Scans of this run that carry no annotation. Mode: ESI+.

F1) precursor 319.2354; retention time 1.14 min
strong (>30%): 231.004 283.095 301.058
medium (5-30%): 217.097 219.020 248.998 257.108 265.075 266.982 284.114 299.205 300.189 302.117
weak (<5%): 187.025 189.034 201.051 204.995 213.060 215.034 232.054 250.014 255.079

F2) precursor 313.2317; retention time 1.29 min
strong (>30%): 109.087 111.099 121.093 125.151 165.180 172.175 177.071 183.027 237.112 239.268 253.954 257.216 275.147 289.863 293.202 294.136
medium (5-30%): 129.053 214.116 255.991 265.053 294.962 296.834

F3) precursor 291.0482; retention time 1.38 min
strong (>30%): 123.055 192.994 194.945 273.050
medium (5-30%): 150.994 161.006 163.012 166.960 169.058 189.077 204.956 208.043 213.044 220.987 227.075 228.995 231.024 240.147 245.034 255.089 272.080 274.051

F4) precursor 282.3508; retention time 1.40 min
strong (>30%): 247.150 265.149
medium (5-30%): 109.117 121.116 125.069 135.080 149.099 155.114 156.121 163.094 177.084 180.038 181.084 184.133 205.000 224.241 231.042 245.166 248.180 249.066 263.181 264.133

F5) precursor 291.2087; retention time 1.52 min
strong (>30%): 123.040 192.991 194.962 273.055
medium (5-30%): 166.963 168.978 195.967 208.196 213.079 221.037 226.107 227.062 230.964 240.122 249.086 255.033 272.055 274.067
weak (<5%): 189.019 193.893 204.991 256.033

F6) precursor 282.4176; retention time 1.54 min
strong (>30%): 247.196 265.194
medium (5-30%): 107.025 114.095 121.108 125.110 135.148 136.018 138.992 149.071 163.066 165.057 177.156 179.200 205.024 220.072 245.182 248.276 249.040 250.009 263.091 266.195

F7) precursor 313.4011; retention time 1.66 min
strong (>30%): 109.117 137.102 172.144 176.928 184.147 197.959 221.088 249.928 250.872 251.891 252.918 254.007 257.185 271.773 272.959 291.988 295.215 296.314
medium (5-30%): 151.085 178.897 219.117 294.090

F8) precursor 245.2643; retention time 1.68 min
strong (>30%): 120.070 217.030
medium (5-30%): 121.082 166.898 174.928 183.030 184.824 188.940 194.194 198.084 199.879 200.084 200.920 204.178 220.928 224.992 225.944 227.859 228.853 235.873 236.027 243.210

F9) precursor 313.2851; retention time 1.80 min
strong (>30%): 113.061 123.072 239.137 254.086 257.194 295.038
medium (5-30%): 103.020 109.093 120.999 124.981 151.106 191.123 213.178 224.991 237.258 251.959 270.803 291.209 294.195 295.873 296.358 297.882

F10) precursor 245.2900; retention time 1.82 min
strong (>30%): 120.045 217.064 227.118
medium (5-30%): 131.039 158.834 163.178 166.962 180.928 183.043 185.091 186.178 187.147 199.145 203.914 208.084 215.001 217.166 222.928 225.273 226.223 228.031 228.962

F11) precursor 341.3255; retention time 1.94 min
strong (>30%): 109.066 267.147 281.049 282.184 304.261 312.133 314.105 322.233
medium (5-30%): 149.116 151.082 197.054 232.085 249.928 296.304 307.153 319.993 323.803 324.367 325.148 328.335 337.818 338.808

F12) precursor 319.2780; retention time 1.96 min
strong (>30%): 283.108 301.099
medium (5-30%): 217.031 231.011 249.020 254.953 257.170 259.065 265.130 267.046 284.089 299.196 299.986 302.132
weak (<5%): 151.098 156.078 161.024 187.027 218.976 258.077 268.076 275.188

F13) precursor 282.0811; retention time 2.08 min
strong (>30%): 163.172 245.220 247.165 249.015 263.169 265.179
medium (5-30%): 111.100 123.140 134.970 137.043 149.149 177.137 180.005 191.015 198.130 205.073 220.094 221.105 221.935 246.279 248.177 250.067

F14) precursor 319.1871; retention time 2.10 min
strong (>30%): 231.017 283.091 301.093
medium (5-30%): 187.052 205.010 214.952 217.090 218.960 232.007 248.986 257.163 265.021 267.045 268.087 284.033 299.175 300.220 301.912 302.117
weak (<5%): 202.932 278.238 298.904

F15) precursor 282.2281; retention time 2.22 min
strong (>30%): 247.168 265.185
medium (5-30%): 109.087 111.103 123.115 135.087 137.034 149.172 151.145 153.156 163.044 165.157 180.066 198.187 205.064 221.024 222.009 245.170 248.204 248.992 250.003 263.112

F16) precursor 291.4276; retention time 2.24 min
strong (>30%): 123.013 192.956 194.969 273.062
medium (5-30%): 137.084 150.961 166.985 168.973 188.976 203.030 205.011 213.077 221.067 226.972 229.098 231.021 245.062 247.026 250.092 255.069 264.139 274.033

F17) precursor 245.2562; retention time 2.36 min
strong (>30%): 120.029 185.043 217.054
medium (5-30%): 161.084 168.053 171.834 183.060 188.991 196.835 199.097 201.848 203.991 208.928 225.075 226.985 227.866 233.868
weak (<5%): 118.053 137.083 172.151 199.928 222.022

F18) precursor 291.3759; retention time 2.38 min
strong (>30%): 123.077 192.960 194.984 273.034
medium (5-30%): 124.048 167.008 169.050 205.008 208.149 213.003 220.954 226.989 229.039 231.062 240.191 245.045 246.938 249.113 255.074 272.137 274.046 279.898

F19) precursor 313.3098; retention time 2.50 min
strong (>30%): 109.100 111.098 123.161 126.992 137.091 151.192 195.022 215.116 219.230 239.156 252.834 253.993 257.197 293.157 294.045 295.997
medium (5-30%): 134.968 172.044 284.227 294.361 294.712 296.250

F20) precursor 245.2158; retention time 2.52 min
strong (>30%): 120.050 217.067
medium (5-30%): 103.050 123.053 154.991 159.178 172.119 183.079 193.991 198.093 200.147 200.897 203.803 215.898 223.803 226.977 228.047
weak (<5%): 144.896 157.990 185.032 200.987 229.022

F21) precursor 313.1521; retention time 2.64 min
strong (>30%): 109.125 117.098 123.162 173.142 179.088 237.169 250.886 257.240 293.105 294.207
medium (5-30%): 103.080 107.087 125.053 220.078 235.866 240.176 255.209 275.950 276.941 295.053 295.823 296.200

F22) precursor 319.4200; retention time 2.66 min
strong (>30%): 283.049 301.073
medium (5-30%): 169.068 187.114 217.107 218.997 231.012 232.071 255.142 257.090 265.165 267.019 300.089 301.904 302.099
weak (<5%): 135.147 205.126 246.991 277.974 284.005 300.294 315.044

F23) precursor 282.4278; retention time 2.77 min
strong (>30%): 247.219 265.131
medium (5-30%): 121.130 123.044 125.160 135.114 137.160 149.088 156.069 163.021 165.128 177.145 205.038 232.983 241.133 245.178 248.237 249.025 263.017 263.284 264.092 266.204

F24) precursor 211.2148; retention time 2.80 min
strong (>30%): 110.021 133.109 155.022 164.991 166.866 174.834 183.209 190.873 207.022
medium (5-30%): 109.051 150.017 150.833 163.054 190.115 190.936 191.856 193.086 194.208

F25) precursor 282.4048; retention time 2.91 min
strong (>30%): 247.208 249.072 263.104 265.195
medium (5-30%): 109.097 111.040 121.076 135.085 137.039 149.100 163.121 191.077 205.040 221.116 223.081 233.112 236.940 241.170 245.177 248.230 264.255 266.145

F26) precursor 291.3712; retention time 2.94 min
strong (>30%): 123.085 192.967 273.077
medium (5-30%): 150.977 164.053 167.016 168.964 188.979 194.014 194.924 203.032 204.899 213.008 220.930 229.057 230.898 248.994 254.967 262.144 264.109 274.089 281.959

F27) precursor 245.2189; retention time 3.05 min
strong (>30%): 120.076 149.041 199.056 217.041 220.914 225.816 227.102
medium (5-30%): 105.053 121.080 153.959 159.025 173.025 174.980 186.210 187.115 197.866 200.147 210.835 215.040 225.020 228.147 229.026

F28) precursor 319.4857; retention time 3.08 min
strong (>30%): 230.978 283.077 301.069
medium (5-30%): 187.047 217.003 249.125 257.186 260.923 265.129 266.962 284.070 302.038 317.024
weak (<5%): 162.053 189.073 232.050 232.964 290.157 300.111 300.327 302.303 311.894

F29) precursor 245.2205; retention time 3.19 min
strong (>30%): 120.015 159.114 200.022 217.032 225.804
medium (5-30%): 120.959 144.991 152.022 171.036 172.111 181.131 183.053 185.115 187.131 198.067 198.804 215.069 217.190 220.866 223.928 225.203 226.836

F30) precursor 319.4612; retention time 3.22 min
strong (>30%): 283.057 301.080
medium (5-30%): 216.996 231.030 248.958 257.040 266.994 284.071 302.116
weak (<5%): 203.006 204.987 217.953 218.992 228.991 241.063 245.084 255.101 259.002 264.965 277.273 296.899 300.175

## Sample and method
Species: Fungi
Mass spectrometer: amaZon X
Preparation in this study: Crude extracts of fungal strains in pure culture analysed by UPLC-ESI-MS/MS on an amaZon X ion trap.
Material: crude extract of pure fungal culture
Method: UPLC-ESI-MS/MS, amaZon X
Setting: root endosphere isolate
Project: Metabolomics-based chemotaxonomy of root endophytic fungi - UPLC-ESI-MS/MS dataset
Repository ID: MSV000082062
